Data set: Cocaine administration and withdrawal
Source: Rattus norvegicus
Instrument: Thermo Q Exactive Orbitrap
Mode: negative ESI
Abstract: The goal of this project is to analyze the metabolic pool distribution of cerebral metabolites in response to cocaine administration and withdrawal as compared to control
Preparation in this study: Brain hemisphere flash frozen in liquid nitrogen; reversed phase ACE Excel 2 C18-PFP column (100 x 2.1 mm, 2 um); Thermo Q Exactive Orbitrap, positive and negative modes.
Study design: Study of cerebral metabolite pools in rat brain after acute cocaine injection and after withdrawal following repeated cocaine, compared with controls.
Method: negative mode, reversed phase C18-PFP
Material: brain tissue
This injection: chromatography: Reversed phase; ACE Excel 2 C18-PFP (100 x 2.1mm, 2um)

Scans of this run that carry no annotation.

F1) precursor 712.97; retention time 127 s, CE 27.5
-----
- MZ 356.14 INT 100
-----

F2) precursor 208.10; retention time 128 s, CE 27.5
-----
- MZ 119.02 INT 5
- MZ 119.97 INT 17
- MZ 121.05 INT 8
- MZ 146.07 INT 7
- MZ 164.07 INT 100
- MZ 190.03 INT 7
-----

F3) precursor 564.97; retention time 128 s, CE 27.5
-----
- MZ 194.10 INT 5
- MZ 356.07 INT 100
-----

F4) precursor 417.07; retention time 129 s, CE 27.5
-----
- MZ 207.30 INT 11
- MZ 208.05 INT 100
-----

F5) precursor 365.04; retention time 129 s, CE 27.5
-----
- MZ 203.16 INT 21
- MZ 274.97 INT 100
- MZ 305.14 INT 10
- MZ 317.10 INT 29
- MZ 347.05 INT 6
-----

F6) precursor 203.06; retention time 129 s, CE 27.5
-----
- MZ 115.95 INT 27
- MZ 141.98 INT 10
- MZ 159.03 INT 100
- MZ 186.00 INT 11
-----

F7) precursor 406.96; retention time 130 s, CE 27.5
-----
- MZ 203.01 INT 100
-----

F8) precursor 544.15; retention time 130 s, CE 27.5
-----
- MZ 203.05 INT 100
-----

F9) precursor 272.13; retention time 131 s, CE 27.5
-----
- MZ 153.21 INT 6
- MZ 190.04 INT 9
- MZ 191.99 INT 100
- MZ 193.06 INT 8
- MZ 210.03 INT 4
- MZ 254.07 INT 15
-----

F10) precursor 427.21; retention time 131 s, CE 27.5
-----
- MZ 265.06 INT 100
- MZ 266.09 INT 5
-----

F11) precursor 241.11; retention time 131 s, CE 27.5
-----
- MZ 197.08 INT 100
- MZ 198.10 INT 10
-----

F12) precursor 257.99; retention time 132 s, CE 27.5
-----
- MZ 178.06 INT 100
- MZ 179.12 INT 10
- MZ 194.11 INT 5
-----
